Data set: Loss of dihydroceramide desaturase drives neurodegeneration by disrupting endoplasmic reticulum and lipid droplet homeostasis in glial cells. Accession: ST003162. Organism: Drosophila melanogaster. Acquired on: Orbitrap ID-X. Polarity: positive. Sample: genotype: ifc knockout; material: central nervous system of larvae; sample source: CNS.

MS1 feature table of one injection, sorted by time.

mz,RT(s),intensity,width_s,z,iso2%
717.558,955,1.3e5,5,-,-
1454.520,955,5.2e4,5,-,-
831.658,955,4.4e4,6,1,-
1465.510,955,3.9e4,5,2,-
802.607,955,1.7e5,7,1,-
762.583,955,1.4e5,12,-,-
893.489,955,1.4e5,14,1,-
822.457,955,1.2e5,15,-,-
784.496,955,5.8e4,11,1,-
1443.526,955,5.2e4,4,-,-
559.393,955,3.9e4,10,-,-
800.475,955,2.1e5,13,-,-
754.478,955,1.7e5,12,1,21
1402.043,955,1.5e5,6,-,-
789.611,955,1.1e5,12,-,-
1390.547,955,5.6e4,2,-,-
1417.540,955,5.2e4,3,-,-
760.559,956,1.2e5,4,1,-
774.575,956,9.1e4,8,1,-
1417.040,956,7.3e4,3,-,-
1455.523,956,4.8e4,4,-,-
1427.528,956,4.6e4,4,2,-
1470.989,956,4.2e4,12,1,-
892.486,956,2.6e5,14,-,-
1382.067,956,7.7e4,6,-,-
839.508,956,6.2e4,6,1,-
862.492,956,4.2e4,7,-,-
523.528,957,2.1e5,6,1,-
764.664,957,1.2e5,6,1,-
750.648,957,1.2e5,6,1,-
801.478,957,1.0e5,12,-,-
747.496,957,8.2e4,5,1,-
1403.046,957,6.6e4,7,-,-
701.500,957,4.7e4,6,-,-
1078.259,957,4.5e4,7,-,-
769.478,957,4.2e4,6,1,-
952.578,957,4.0e4,9,-,-
1090.431,957,3.9e4,16,-,-
1401.040,957,1.8e5,7,-,-
1326.079,957,1.1e5,5,1,36
792.485,957,4.3e4,3,-,-
790.609,958,9.6e4,8,-,-
1423.021,958,6.9e4,7,1,68
883.471,958,4.6e4,7,-,-
861.489,958,1.0e5,6,-,-
1445.002,958,4.1e4,3,-,-
707.508,958,2.1e5,6,1,20
567.481,959,7.4e4,5,-,-
768.551,959,8.7e4,6,-,-
511.396,960,5.7e4,6,-,-
790.446,960,4.3e4,10,-,-
1469.986,960,4.3e4,10,-,-
791.611,960,4.0e4,5,-,-
566.478,960,2.0e5,5,-,-
594.509,960,1.8e5,5,1,-
701.531,960,1.7e5,6,-,-
639.612,960,1.3e5,10,-,-
828.473,960,9.4e4,15,-,-
1173.805,960,7.4e4,8,-,-
636.556,960,6.8e4,6,-,-
1144.771,960,6.7e4,10,1,-
741.513,960,6.2e4,8,-,-
722.506,960,4.8e4,17,-,-
769.537,960,4.1e4,5,1,-
796.629,961,2.5e5,6,1,16
794.554,961,1.4e5,5,1,-
1478.007,961,5.4e4,6,-,-
1020.781,961,1.2e5,7,1,30
510.895,961,9.7e4,6,-,-
702.535,961,5.9e4,6,-,-
769.555,961,4.1e4,6,-,-
762.492,962,9.3e4,14,-,-
1497.982,962,5.5e4,8,-,-
915.471,962,1.4e5,15,1,-
1476.000,962,1.2e5,12,-,-
817.465,962,7.5e4,14,-,-
638.608,963,2.8e5,12,-,-
776.460,963,6.9e4,15,1,-
531.351,963,5.2e4,21,-,-
958.431,963,1.3e5,10,1,-
668.619,963,8.8e4,11,1,-
1172.801,963,8.7e4,9,-,-
659.492,963,8.0e4,6,-,-
980.414,963,7.6e4,9,1,-
846.467,963,7.6e4,11,-,-
839.447,963,7.3e4,8,-,-
823.460,963,5.8e4,14,-,-
1498.985,963,5.3e4,8,-,-
890.444,963,4.9e4,10,-,-
818.445,963,4.5e4,8,-,-
1317.975,963,4.2e4,6,1,-
582.473,964,2.0e5,6,1,-
936.450,964,1.8e5,11,-,-
823.482,964,1.0e5,11,1,-
448.291,964,9.6e4,74,-,-
952.415,964,7.4e4,10,-,-
690.567,964,6.6e4,5,1,-
662.535,964,8.8e4,5,-,-
930.435,964,7.9e4,15,1,-
845.464,964,1.9e5,10,-,-
